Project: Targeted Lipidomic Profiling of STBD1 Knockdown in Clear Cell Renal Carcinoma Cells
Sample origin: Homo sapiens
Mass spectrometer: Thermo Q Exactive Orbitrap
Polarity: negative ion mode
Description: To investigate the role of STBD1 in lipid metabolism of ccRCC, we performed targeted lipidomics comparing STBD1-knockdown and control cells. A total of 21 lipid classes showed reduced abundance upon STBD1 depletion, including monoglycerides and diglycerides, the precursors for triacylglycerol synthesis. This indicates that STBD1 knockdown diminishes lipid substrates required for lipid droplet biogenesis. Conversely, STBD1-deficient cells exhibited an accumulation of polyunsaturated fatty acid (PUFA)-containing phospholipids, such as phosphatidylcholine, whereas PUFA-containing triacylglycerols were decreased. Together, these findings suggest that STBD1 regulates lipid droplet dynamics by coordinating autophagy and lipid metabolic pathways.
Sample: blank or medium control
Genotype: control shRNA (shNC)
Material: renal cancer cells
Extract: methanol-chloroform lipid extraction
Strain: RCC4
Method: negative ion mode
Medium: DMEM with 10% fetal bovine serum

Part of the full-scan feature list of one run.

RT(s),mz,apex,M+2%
50,310.9243,9.8e4,-
50,285.0310,9.0e4,-
50,225.1129,8.5e4,-
50,306.0767,7.3e4,-
50,264.0281,5.2e4,-
50,307.1126,4.5e4,-
50,329.1907,4.4e4,-
50,542.8296,4.4e4,-
50,610.8167,4.0e4,-
52,620.8459,1.1e5,-
52,400.2132,1.0e5,-
52,416.8835,1.0e5,-
52,688.8336,7.3e4,-
52,772.7967,6.7e4,-
52,241.9735,6.6e4,-
52,315.9896,3.2e4,-
53,804.7446,3.0e4,-
53,788.7695,2.9e4,-
53,856.7566,2.1e4,-
55,652.7934,5.6e4,-
55,720.7828,4.4e4,-
55,736.7567,3.9e4,-
55,207.1387,2.9e4,-
57,241.1444,1.1e5,-
57,242.9368,8.0e4,-
57,280.9085,7.2e4,-
57,568.8323,6.8e4,-
57,532.2334,6.2e4,-
57,227.1286,6.0e4,-
57,329.2336,5.8e4,-
57,257.1395,5.5e4,-
57,317.1398,5.3e4,-
57,516.8189,5.2e4,-
57,584.8064,5.1e4,-
57,251.0596,4.8e4,-
57,342.1015,4.7e4,-
57,281.1509,4.5e4,-
57,503.2103,3.6e4,-
57,271.0281,3.2e4,-
57,213.1493,3.2e4,-
